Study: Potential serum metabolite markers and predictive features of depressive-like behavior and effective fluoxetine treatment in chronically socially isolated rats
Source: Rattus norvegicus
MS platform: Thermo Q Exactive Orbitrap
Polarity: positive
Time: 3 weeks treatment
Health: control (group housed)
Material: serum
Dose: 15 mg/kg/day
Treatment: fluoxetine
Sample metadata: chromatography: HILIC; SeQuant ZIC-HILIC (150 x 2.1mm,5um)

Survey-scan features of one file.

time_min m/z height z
11.39 62.9864 1.0e6 -
11.39 158.9585 6.7e5 -
11.39 132.0695 5.1e5 -
11.39 92.9807 4.7e5 -
11.39 362.9495 3.2e5 -
11.39 203.0522 1.8e5 -
11.39 160.0342 1.6e5 -
11.39 132.9869 1.5e5 -
11.39 85.6475 1.0e5 -
11.44 177.0743 1.3e6 -
11.44 65.0129 1.2e6 -
11.44 355.0458 1.0e6 -
11.44 70.5404 7.1e5 -
11.44 287.0583 6.5e5 -
11.44 430.8822 4.4e5 -
11.44 532.8940 4.1e5 -
11.44 82.0262 4.1e5 -
11.44 678.9005 3.9e5 -
11.44 217.0664 3.8e5 -
11.44 146.0186 3.8e5 -
11.44 430.9437 2.9e5 -
11.44 93.2022 1.9e5 -
11.44 162.0499 1.6e5 -
11.44 458.9442 1.5e5 -
11.44 352.8966 1.5e5 -
11.44 83.0214 1.4e5 -
11.44 64.0070 1.4e5 -
11.44 573.8953 1.3e5 -
11.44 64.0052 1.3e5 -
11.44 178.0446 1.3e5 -
11.44 90.9702 1.3e5 -
11.44 64.0263 1.1e5 -
11.44 61.0286 1.0e5 -
11.49 270.9770 1.6e6 -
11.49 784.8644 1.4e6 1
11.49 106.0392 1.2e6 -
11.49 91.9798 1.2e6 -
11.49 811.8510 8.5e5 1
11.49 777.8569 8.1e5 -
11.49 852.8519 7.8e5 -
